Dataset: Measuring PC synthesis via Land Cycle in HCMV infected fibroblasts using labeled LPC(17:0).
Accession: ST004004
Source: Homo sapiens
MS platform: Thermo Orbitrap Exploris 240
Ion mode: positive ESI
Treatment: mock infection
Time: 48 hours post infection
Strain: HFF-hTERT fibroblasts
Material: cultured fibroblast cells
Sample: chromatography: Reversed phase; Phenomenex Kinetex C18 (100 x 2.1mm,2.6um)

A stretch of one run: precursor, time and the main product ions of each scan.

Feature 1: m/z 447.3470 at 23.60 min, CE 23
59.0833,703
64.0192,709
86.8890,1000
104.1444,672
130.8249,678
366.7354,691
445.3646,815

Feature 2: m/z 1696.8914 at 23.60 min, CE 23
165.9779,491
202.0887,1000
219.6925,579
246.7140,570
271.8905,530
335.7567,625
342.1642,545
440.5854,636
483.5350,570
540.0215,505
573.8264,568
586.2473,532
1359.8477,706
1536.5544,651

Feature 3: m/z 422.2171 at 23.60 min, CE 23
60.0511,808
162.9931,912
232.1048,1000
378.3363,886

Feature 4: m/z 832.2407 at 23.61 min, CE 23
228.1507,72
239.0948,174
281.0507,117
299.0617,306
355.0699,1000
415.0369,105
429.0874,84
658.2226,87
679.0509,74
704.2057,101

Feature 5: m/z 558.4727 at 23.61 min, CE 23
65.0658,846
69.8780,927
109.0523,805
169.8370,846
394.6617,1000
536.5723,805

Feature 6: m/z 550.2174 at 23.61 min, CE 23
59.3777,815
59.4075,976
74.4614,922
105.1614,873
125.4653,785
191.7774,921
251.4022,800
251.9769,1000

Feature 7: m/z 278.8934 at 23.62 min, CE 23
55.9450,759
80.9478,1000
113.1067,886

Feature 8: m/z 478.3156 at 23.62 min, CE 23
134.0786,666
137.9730,592
148.1072,525
174.8863,532
202.0655,1000
211.1548,573
222.7489,538
223.7700,671
327.4081,694
340.8086,568
432.2330,689

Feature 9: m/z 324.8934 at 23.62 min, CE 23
59.1542,838
62.3461,882
68.4516,805
97.6331,802
104.7923,866
139.1089,999
211.3534,1000
219.5305,930
227.1603,969
278.9785,818

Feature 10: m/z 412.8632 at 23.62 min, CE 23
57.0838,686
85.8783,736
92.0613,640
161.0735,687
282.9053,1000

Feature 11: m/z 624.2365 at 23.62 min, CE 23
76.9709,901
87.0251,737
114.0780,738
116.0069,800
275.3023,888
440.8795,864
468.8283,803
622.0412,1000

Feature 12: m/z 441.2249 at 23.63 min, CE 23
119.0416,38
127.0816,41
256.7728,38
441.2248,1000

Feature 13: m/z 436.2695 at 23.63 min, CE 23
68.0253,894
84.9474,1000
93.1014,811
121.0264,891
192.1011,888
197.9758,908
199.8842,852
228.1494,851
251.9066,933
261.1314,897
345.2325,905

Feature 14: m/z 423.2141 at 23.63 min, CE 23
107.0658,86
164.1372,96
214.8049,90
423.2140,1000

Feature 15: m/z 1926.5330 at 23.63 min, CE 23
183.8128,771
224.2126,679
228.9382,762
342.7381,697
441.4509,669
502.6734,729
910.8006,772
1615.1500,819
1793.9844,1000

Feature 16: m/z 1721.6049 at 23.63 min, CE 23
170.0797,899
175.8659,1000
176.9002,905
178.1312,882
195.7171,940
358.5358,931
512.9713,909

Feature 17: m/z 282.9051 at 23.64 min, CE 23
138.0273,1000
170.9239,883
197.9753,927
201.1436,947

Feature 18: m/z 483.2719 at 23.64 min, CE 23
53.4311,917
56.3169,854
61.3826,933
64.5221,891
67.2839,915
93.3391,907
108.8872,903
112.3659,806
150.3807,1000
177.9915,990
211.2912,890
266.9180,942
376.6177,983

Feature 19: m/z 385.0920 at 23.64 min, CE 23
54.8278,99
70.7635,91
72.5070,94
85.3779,100
130.7946,108
166.8889,101
232.2067,100
385.0909,1000

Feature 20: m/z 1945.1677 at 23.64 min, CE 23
161.1617,608
185.9535,729
241.8727,604
585.0559,665
632.5179,588
819.6186,634
884.4048,724
1566.9692,656
1852.8966,1000

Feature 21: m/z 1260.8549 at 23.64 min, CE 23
208.9997,743
423.8998,758
842.2161,765
1100.1628,874
1194.0913,1000

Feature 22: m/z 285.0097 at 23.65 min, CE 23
50.1144,871
51.4340,855
245.0853,1000

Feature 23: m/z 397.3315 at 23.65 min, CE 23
57.0261,276
115.0150,293
212.8411,304
268.1118,355
362.2239,312
397.3312,1000

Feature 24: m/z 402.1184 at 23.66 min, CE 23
55.2743,817
63.2998,758
101.7000,731
106.1314,724
107.2284,820
108.8269,868
111.6406,1000
121.2234,770
121.3000,766
166.6200,851
172.4518,774
179.1578,895
214.4218,878
224.5691,914
268.5412,703

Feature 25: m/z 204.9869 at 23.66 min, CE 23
47.9557,133
88.9782,282
102.0419,146
204.9870,1000

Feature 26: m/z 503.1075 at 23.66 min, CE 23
64.0400,253
68.8958,193
110.8525,211
115.9355,242
131.1480,234
149.0450,250
167.0551,385
202.0656,369
281.0517,347
299.0620,1000
316.9069,218
320.2284,224
381.3019,204
415.0370,877
442.2358,226

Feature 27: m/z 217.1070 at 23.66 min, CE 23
93.9718,178
155.0704,330
217.1069,1000

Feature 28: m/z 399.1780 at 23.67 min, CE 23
204.0273,30
222.2009,24
281.8895,30
399.1777,1000

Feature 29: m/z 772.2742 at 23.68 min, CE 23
80.9479,1000
94.9203,479
101.0547,581
190.0927,562
221.0856,726

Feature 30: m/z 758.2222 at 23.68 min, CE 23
149.0452,148
154.9876,42
167.0557,76
221.0848,163
225.0425,91
239.0958,153
281.0504,336
285.0107,60
295.1040,67
295.8730,47
299.0616,1000
341.0181,111
350.4061,41
355.0696,403
359.0279,344
415.0362,450
429.0884,563
503.1067,511
575.4216,40
614.2764,49
758.2321,57

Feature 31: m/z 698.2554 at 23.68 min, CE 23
90.9771,407
102.9529,316
109.9536,306
202.0888,632
221.0847,996
239.0951,670
295.1034,1000
369.1217,693
370.1499,347
487.3114,325

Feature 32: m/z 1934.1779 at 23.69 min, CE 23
350.0411,866
430.1559,845
676.1297,1000
1035.4596,966

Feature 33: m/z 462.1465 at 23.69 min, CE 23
50.6801,812
51.8691,1000
55.1317,872
72.9408,902
114.5299,798
136.3088,915
157.7447,930

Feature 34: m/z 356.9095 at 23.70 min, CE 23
113.9010,528
143.0128,566
201.8780,581
287.0071,1000

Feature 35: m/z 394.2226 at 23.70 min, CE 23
67.9527,1000
118.1382,902
124.9873,850
295.0497,907
352.6867,854

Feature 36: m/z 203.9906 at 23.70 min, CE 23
149.1797,212
203.9911,1000

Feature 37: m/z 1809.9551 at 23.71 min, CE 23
204.8840,806
234.8938,705
258.9256,799
304.3956,849
325.2083,885
617.3094,968
803.0959,829
1591.2621,1000

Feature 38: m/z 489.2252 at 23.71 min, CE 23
61.0826,71
114.0039,71
146.0998,66
489.2248,1000

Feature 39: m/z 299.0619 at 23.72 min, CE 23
194.0678,842
209.2487,890
253.8453,880
272.9871,1000

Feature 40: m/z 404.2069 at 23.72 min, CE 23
59.5105,951
63.1239,943
66.7822,896
69.5741,900
90.0519,997
99.2772,891
107.2860,956
117.5700,916
349.8151,1000
